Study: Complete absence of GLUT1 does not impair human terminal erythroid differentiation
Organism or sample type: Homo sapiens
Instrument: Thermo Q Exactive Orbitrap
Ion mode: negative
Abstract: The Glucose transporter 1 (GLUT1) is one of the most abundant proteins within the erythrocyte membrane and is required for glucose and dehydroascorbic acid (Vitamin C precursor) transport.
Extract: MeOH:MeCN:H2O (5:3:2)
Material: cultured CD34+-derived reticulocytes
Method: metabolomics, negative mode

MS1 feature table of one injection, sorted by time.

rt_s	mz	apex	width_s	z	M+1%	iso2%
41	598.8208	1.2e4	5	-	-	-
41	282.9062	1.2e4	6	-	-	-
41	592.9463	1.2e4	3	-	-	-
41	604.8712	1.2e4	4	-	-	-
41	490.8543	1.2e4	3	-	-	-
41	490.8156	1.2e4	6	-	-	-
41	624.8319	1.2e4	4	-	-	-
41	652.7939	1.2e4	5	-	-	-
41	476.8383	1.2e4	6	-	-	-
41	624.8938	1.0e4	2	-	-	-
41	354.8406	1.0e4	6	-	-	-
41	534.9251	1.0e4	5	-	-	-
41	608.8587	1.0e4	4	-	-	-
41	708.7937	9.8e3	3	-	-	-
41	272.8766	8.9e3	6	-	-	-
41	558.8418	8.9e3	3	-	-	-
41	678.8663	8.8e3	3	-	-	-
41	504.8309	8.7e3	6	-	-	-
41	354.8796	8.6e3	5	-	-	-
41	602.9131	8.4e3	2	-	-	-
41	622.9360	8.3e3	3	-	-	-
41	422.8282	8.3e3	5	-	-	-
41	688.8345	8.0e3	5	-	-	-
41	544.8263	8.0e3	5	-	-	-
41	692.8202	7.7e3	4	-	-	-
41	376.9026	7.6e3	7	-	-	-
41	654.8222	7.3e3	3	-	-	-
41	594.8427	7.3e3	2	-	-	-
41	406.8929	7.2e3	5	-	-	-
41	792.7556	6.8e3	4	-	-	-
41	474.8800	6.7e3	3	-	-	-
41	628.7883	6.7e3	3	-	-	-
41	686.8752	6.7e3	3	-	-	-
41	694.7787	6.6e3	4	-	-	-
41	514.8995	6.4e3	3	-	-	-
41	556.9063	6.3e3	3	-	-	-
41	422.8671	6.2e3	5	-	-	-
41	682.7840	6.0e3	3	-	-	-
41	770.8363	5.9e3	3	-	-	-
41	800.8256	5.8e3	2	-	-	-
41	538.8799	5.4e3	3	-	-	-
41	700.8900	5.4e3	2	-	-	-
41	550.8993	2.8e4	5	-	-	-
41	536.8836	2.6e4	5	-	-	-
41	426.9819	2.5e4	5	-	-	-
41	580.8888	2.3e4	5	-	-	-
41	308.9394	2.0e4	6	-	-	-
41	474.8415	1.9e4	6	-	-	-
41	620.8452	1.8e4	5	-	-	-
41	648.8768	1.6e4	4	-	-	-
41	594.9045	1.6e4	4	-	-	-
41	702.8496	1.4e4	3	-	-	-
41	632.9029	1.4e4	4	-	-	-
41	664.8513	1.3e4	5	-	-	-
41	584.8057	1.3e4	5	-	-	-
41	610.8786	1.3e4	5	-	-	-
41	666.8089	1.2e4	5	-	-	-
41	626.7906	1.1e4	5	-	-	-
41	734.7974	1.1e4	4	-	-	-
41	662.8919	1.1e4	3	-	-	-
41	716.8648	1.0e4	2	-	-	-
41	500.8831	1.0e4	4	-	-	-
41	548.9407	9.3e3	3	-	-	-
41	732.8389	8.6e3	5	-	-	-
41	530.8330	8.3e3	6	-	-	-
41	474.9038	7.1e3	2	-	-	-
41	776.7819	6.6e3	4	-	-	-
41	750.7711	5.9e3	5	-	-	-
41	612.8134	5.3e3	3	-	-	-
41	652.8337	5.1e3	4	-	-	-
42	468.8962	4.6e4	5	-	-	-
42	552.8575	3.5e4	4	-	-	-
42	566.8731	3.4e4	5	-	-	-
42	500.8442	2.9e4	5	-	-	-
42	452.9224	2.1e4	5	-	-	-
42	650.8352	1.9e4	5	-	-	-
42	618.8868	1.6e4	4	-	-	-
42	446.8720	1.6e4	6	-	-	-
42	378.8849	1.5e4	6	-	-	-
42	718.8235	1.3e4	4	-	-	-
42	516.8173	1.2e4	5	-	-	-
42	558.8029	1.1e4	6	-	-	-
42	704.8090	9.5e3	5	-	-	-
42	392.9005	8.0e3	4	-	-	-
42	554.8550	7.5e3	4	-	-	-
42	520.9097	7.2e3	5	-	-	-
42	502.8417	6.8e3	5	-	-	-
42	568.8699	6.7e3	4	-	-	-
42	432.8960	6.2e3	6	-	-	-
42	210.9618	5.6e4	7	-	-	-
42	484.8702	5.2e4	5	-	-	-
42	364.8693	2.8e4	6	-	-	-
42	514.8593	2.5e4	5	-	-	-
42	432.8565	2.3e4	5	-	-	-
42	636.8195	2.0e4	5	-	-	-
42	212.9202	1.2e4	9	-	-	-
42	418.8797	1.1e4	6	-	-	-
42	720.7822	9.1e3	4	-	-	-
42	364.9085	8.5e3	4	-	-	-
42	786.8127	7.1e3	4	-	-	-
42	588.8761	6.8e3	5	-	-	-
42	802.7842	6.7e3	4	-	-	-
42	454.9170	6.1e3	7	-	-	-
42	226.9359	5.9e3	5	-	-	-
42	818.7586	5.7e3	3	-	-	-
42	296.9217	5.5e3	4	-	-	-
42	824.7856	4.4e3	4	-	-	-
43	99.0048	2.8e4	9	-	-	-
43	130.9562	2.6e4	10	-	-	-
43	296.8822	1.4e4	7	-	-	-
43	536.8627	1.1e4	8	-	-	-
43	198.9442	1.0e4	7	-	-	-
43	166.9926	9.6e3	15	-	-	-
43	672.8365	7.8e3	5	-	-	-
43	570.8302	7.1e3	5	-	-	-
43	370.9559	5.8e3	8	-	-	-
43	448.8303	4.6e3	3	-	-	-
43	234.9807	1.7e4	9	-	-	-
43	486.8667	9.6e3	6	-	-	-
43	574.7769	5.3e3	3	-	-	-
43	704.7841	4.4e3	6	-	-	-
44	590.8347	1.9e4	6	-	-	-
44	388.8882	1.6e4	8	-	-	-
44	658.8225	1.1e4	6	-	-	-
44	574.8606	1.1e4	6	-	-	-
44	402.9042	1.1e4	8	-	-	-
44	250.9548	1.1e4	8	-	-	-
44	356.9402	1.0e4	8	-	-	-
44	758.7574	8.8e3	6	-	-	-
44	664.7679	8.3e3	7	-	-	-
44	742.7835	7.5e3	6	-	-	-
44	756.7965	7.2e3	4	-	-	-
44	520.8889	6.8e3	8	-	-	-
44	612.7540	6.2e3	6	-	-	-
44	540.8184	6.0e3	6	-	-	-
44	680.7422	5.7e3	6	-	-	-
44	598.7770	5.7e3	5	-	-	-
44	726.8094	5.1e3	5	-	-	-
44	810.7712	4.7e3	5	-	-	-
44	740.8244	4.6e3	4	-	-	-
44	362.8858	4.1e3	6	-	-	-
44	682.7382	3.9e3	4	-	-	-
44	744.7797	3.8e3	4	-	-	-
44	304.9267	3.6e4	8	-	-	-
44	538.8209	2.2e4	7	-	-	-
44	674.7961	1.4e4	6	-	-	-
44	506.8729	1.3e4	6	-	-	-
44	690.7702	1.1e4	6	-	-	-
44	210.9360	1.0e4	10	-	-	-
44	470.8911	9.4e3	7	-	-	-
44	620.8231	8.9e3	7	-	-	-
44	440.9016	8.8e3	7	-	-	-
44	129.9614	8.6e3	9	-	-	-
44	604.8500	7.8e3	8	-	-	-
44	226.9101	7.0e3	9	-	-	-
44	580.8058	6.6e3	8	-	-	-
44	706.7443	6.2e3	5	-	-	-
44	280.9204	5.7e3	6	-	-	-
44	688.8094	5.4e3	6	-	-	-
44	660.8184	5.3e3	6	-	-	-
44	772.7711	4.2e3	4	-	-	-
44	292.9395	4.0e3	5	-	-	-
45	454.8599	2.1e4	7	-	-	-
45	522.8472	2.0e4	7	-	-	-
45	622.7823	1.5e4	7	-	-	-
45	456.8755	1.2e4	7	-	-	-
45	278.9239	1.1e4	9	-	-	-
45	294.8978	9.8e3	9	-	-	-
45	552.8364	8.7e3	8	-	-	-
45	446.8467	6.4e3	6	-	-	-
45	378.8591	6.2e3	5	-	-	-
45	648.7936	6.2e3	6	-	-	-
45	692.7683	5.6e3	5	-	-	-
45	428.8570	5.5e3	6	-	-	-
45	678.7834	4.8e3	3	-	-	-
45	462.8208	4.5e3	4	-	-	-
45	610.7963	3.2e3	6	-	-	-
45	542.8085	3.2e3	6	-	-	-
45	288.9528	4.4e4	8	-	-	-
45	606.8087	2.0e4	7	-	-	-
45	302.9685	1.6e4	9	-	-	-
45	318.9424	1.6e4	9	-	-	-
45	596.7802	9.1e3	6	-	-	-
45	486.8069	8.3e3	5	-	-	-
45	444.8307	8.0e3	5	-	-	-
45	368.9402	7.4e3	9	-	-	-
45	528.7924	6.9e3	7	-	-	-
45	422.9118	6.7e3	6	-	-	-
45	310.8719	6.6e3	8	-	-	-
45	592.8306	6.3e3	6	-	-	-
45	636.7972	6.3e3	5	-	-	-
45	638.7562	6.1e3	6	-	-	-
45	646.8024	5.9e3	6	-	-	-
45	212.9331	5.3e3	5	-	-	-
45	544.7657	5.2e3	6	-	-	-
45	676.7933	4.9e3	5	-	-	-
45	496.8449	4.9e3	6	-	-	-
45	362.8668	4.7e3	5	-	-	-
45	624.7807	4.7e3	4	-	-	-
45	556.7925	4.5e3	6	-	-	-
45	514.8151	4.1e3	6	-	-	-
45	614.7511	4.1e3	4	-	-	-
45	594.8216	4.0e3	5	-	-	-
45	242.8843	3.7e3	8	-	-	-
45	479.0092	3.3e3	5	-	-	-
46	236.9390	3.5e4	9	-	-	-
46	370.8985	2.5e4	9	-	-	-
46	320.9006	2.2e4	8	-	-	-
46	354.9246	2.1e4	7	-	-	-
46	470.8336	1.8e4	7	-	-	-
46	372.9140	1.6e4	8	-	-	-
46	252.9131	1.5e4	9	-	-	-
46	438.8858	1.4e4	7	-	-	-
46	554.7943	1.3e4	7	-	-	-
46	472.8490	1.1e4	7	-	-	-
46	404.8620	1.0e4	8	-	-	-
46	292.8821	9.2e3	9	-	-	-
46	468.8756	9.2e3	9	-	-	-
46	384.9147	8.4e3	12	-	-	-
46	386.9296	8.0e3	9	-	-	-
46	562.8397	7.8e3	6	-	-	-
46	360.8696	7.6e3	7	-	-	-
46	512.8183	7.5e3	8	-	-	-
46	578.8145	7.5e3	6	-	-	-
46	608.8056	6.4e3	5	-	-	-
46	484.8496	6.3e3	8	-	-	-
46	452.9017	6.1e3	8	-	-	-
46	376.8433	5.1e3	9	-	-	-
46	343.0346	4.8e3	11	-	-	-
46	488.8232	4.6e3	6	-	-	-
46	662.7757	4.6e3	6	-	-	-
46	411.0218	4.2e3	8	-	-	-
46	568.7856	4.0e3	4	-	-	-
46	546.8659	3.9e3	4	-	-	-
46	296.8953	3.7e3	4	-	-	-
46	354.8616	3.1e3	5	-	-	-
46	394.8332	2.9e3	5	-	-	-
46	488.8060	2.9e3	4	-	-	-
46	552.8119	2.9e3	6	-	-	-
46	410.8911	6.2e3	7	-	-	-
46	524.8437	5.3e3	7	-	-	-
46	530.7898	4.9e3	4	-	-	-
46	660.7595	4.2e3	6	-	-	-
46	560.8240	3.5e3	8	-	-	-
46	458.8474	3.0e3	7	-	-	-
46	130.9624	2.8e3	8	-	-	-
46	500.7976	2.7e3	5	-	-	-
47	336.8746	1.0e4	7	-	-	-
47	510.8260	7.7e3	7	-	-	-
47	460.8052	5.1e3	8	-	-	-
47	472.8317	5.0e3	7	-	-	-
47	570.7689	3.5e3	5	-	-	-
47	644.7858	3.4e3	5	-	-	-
47	278.9048	3.2e3	6	-	-	-
47	416.8363	3.2e3	6	-	-	-
47	508.8683	3.0e3	10	-	-	-
47	374.8855	2.4e3	4	-	-	-
47	318.8850	2.8e4	10	-	-	-
47	286.9375	2.7e4	9	-	-	-
47	386.8726	2.2e4	8	-	-	-
47	334.8591	1.2e4	11	-	-	-
47	426.8649	8.4e3	8	-	-	-
47	128.9791	7.9e3	8	-	-	-
47	494.8523	7.7e3	6	-	-	-
47	442.8388	6.6e3	9	-	-	-
47	327.0607	5.9e3	10	-	-	-
47	122.0233	5.0e3	47	-	-	-
47	526.7998	5.0e3	5	-	-	-
47	114.9788	4.5e3	6	-	-	-
47	294.8793	4.0e3	9	-	-	-
47	307.0838	3.6e3	5	-	-	-
47	320.8830	3.6e3	8	-	-	-
47	424.9066	3.5e3	6	-	-	-
47	132.0288	3.4e3	8	-	-	-
47	310.8535	3.3e3	9	-	-	-
47	145.9485	3.2e3	18	-	-	-
47	527.9700	3.0e3	6	-	-	-
47	392.8178	2.8e3	7	-	-	-
47	462.8024	2.8e3	8	-	-	-
47	378.8405	2.8e3	7	-	-	-
47	154.9271	2.5e3	18	-	-	-
48	234.9234	5.3e4	14	-	-	-
48	218.9493	5.2e4	14	-	-	-
48	152.9769	4.0e4	12	-	-	-
48	302.9112	3.5e4	10	-	-	-
48	224.8945	1.5e4	14	-	-	-
48	208.9204	1.2e4	10	-	-	-
48	402.8465	1.2e4	10	-	-	-
48	316.9270	1.1e4	15	-	-	-
48	129.9744	1.1e4	13	-	-	-
48	342.9036	9.1e3	9	-	-	-
48	332.9010	8.9e3	13	-	-	-
48	300.9527	8.3e3	12	-	-	-
48	138.0547	8.0e3	5	-	-	-
48	308.8559	7.4e3	11	-	-	-
48	276.9081	6.8e3	8	-	-	-
48	594.7884	5.4e3	6	-	-	-
48	172.9848	5.4e3	13	-	-	-
48	108.9005	5.1e3	14	-	-	-
48	576.7981	4.8e3	6	-	-	-
48	214.0481	4.5e3	5	-	-	-
48	456.8566	4.3e3	9	-	-	-
48	508.8105	3.9e3	6	-	-	-
48	236.9217	3.9e3	10	-	-	-
48	408.8754	3.8e3	10	-	-	-
48	269.0877	3.8e3	6	-	-	-
48	166.0499	3.7e3	6	-	-	-
48	216.0355	3.6e3	5	-	-	-
48	416.8621	3.4e3	8	-	-	-
48	184.9150	3.3e3	9	-	-	-
48	268.8873	3.2e3	7	-	-	-
48	324.8302	3.2e3	6	-	-	-
48	332.8751	3.1e3	6	-	-	-
48	123.0073	2.9e3	6	-	-	-
48	228.9076	2.7e3	3	-	-	-
48	432.8101	2.6e3	7	-	-	-
49	400.8885	7.6e3	11	-	-	-
49	326.9297	5.6e3	9	-	-	-
49	146.9818	4.1e3	14	-	-	-
49	242.8660	3.2e3	12	-	-	-
49	306.8979	2.7e3	11	-	-	-
49	492.8366	4.3e3	7	-	-	-
49	280.8613	3.8e3	15	-	-	-
49	252.8956	3.8e3	10	-	-	-
49	414.8208	2.7e3	7	-	-	-
50	358.8777	9.8e3	11	-	-	-
50	440.8809	3.8e3	11	-	-	-
50	210.9175	3.7e3	8	-	-	-
50	548.8034	2.2e3	6	-	-	-
50	398.9300	2.0e3	5	-	-	-
50	155.0701	1.9e3	4	-	-	-
50	250.8975	2.5e4	14	-	-	-
50	274.9163	1.6e4	15	-	-	-
50	168.9510	1.3e4	10	-	-	-
50	290.8903	1.3e4	16	-	-	-
50	258.9422	1.2e4	14	-	-	-
50	248.9392	1.1e4	25	-	-	-
50	275.0473	9.6e3	14	-	-	-
50	144.9532	9.3e3	13	-	-	-
50	356.8620	8.5e3	14	-	-	-
50	367.1050	8.2e3	9	-	-	-
50	306.8642	6.0e3	13	-	-	-
50	374.8515	5.5e3	13	-	-	-
50	440.8231	4.6e3	11	-	-	-
50	277.0735	3.6e3	4	-	-	-
50	186.9380	3.3e3	10	-	-	-
50	180.9300	3.2e3	17	-	-	-
50	524.7843	2.8e3	7	-	-	-
50	131.0893	2.5e3	5	-	-	-
50	390.8253	2.5e3	6	-	-	-
50	296.8353	2.4e3	11	-	-	-
50	350.8327	2.3e3	7	-	-	-
50	498.8408	2.2e3	3	-	-	-
51	190.9541	2.3e4	20	-	-	-
51	206.9282	2.1e4	29	-	-	-
51	100.9631	1.8e4	15	-	-	-
51	232.9651	1.1e4	15	-	-	-
51	166.9353	4.8e3	12	-	-	-
51	226.8918	4.3e3	15	-	-	-
51	372.8940	3.7e3	10	-	-	-
51	248.9133	3.5e3	9	-	-	-
51	458.8129	3.2e3	10	-	-	-
51	262.9549	2.7e3	24	-	-	-
51	364.8226	2.4e3	9	-	-	-
51	142.9480	2.4e3	6	-	-	-
51	142.9949	2.3e3	26	-	-	-
51	330.8592	2.3e3	10	-	-	-
51	330.9424	2.1e3	21	-	-	-
51	74.9603	6.4e3	19	-	-	-
51	264.9134	5.0e3	15	-	-	-
51	372.8358	5.0e3	15	-	-	-
51	348.8746	4.7e3	7	-	-	-
51	266.8717	4.4e3	15	-	-	-
51	324.9143	2.6e3	15	-	-	-
51	127.0135	2.5e3	25	-	-	-
51	456.7971	2.4e3	10	-	-	-
51	198.8916	1.6e3	9	-	-	-
52	304.9064	4.7e3	18	-	-	-
52	354.9036	3.5e3	12	-	-	-
52	362.8073	3.2e3	6	-	-	-
52	564.7774	1.7e3	3	-	-	-
52	424.8495	5.7e3	11	-	-	-
52	264.8874	5.1e3	14	-	-	-
52	396.8545	3.4e3	13	-	-	-
52	464.8418	3.1e3	5	-	-	-
52	348.8489	3.0e3	10	-	-	-
52	478.7998	1.9e3	4	-	-	-
52	414.9037	1.6e3	7	-	-	-
53	96.9680	3.5e4	30	-	-	-
53	272.9006	9.3e3	31	-	-	-
53	116.9581	5.7e3	30	-	-	-
53	162.9589	5.4e3	6	-	-	-
53	288.9320	4.5e3	19	-	-	-
53	123.9792	4.1e3	8	-	-	-
53	110.8975	3.5e3	18	-	-	-
53	370.8777	3.4e3	10	-	-	-
53	356.9194	3.1e3	14	-	-	-
53	438.8648	2.6e3	11	-	-	-
53	116.9194	2.6e3	5	-	-	-
53	318.8382	2.4e3	28	-	-	-
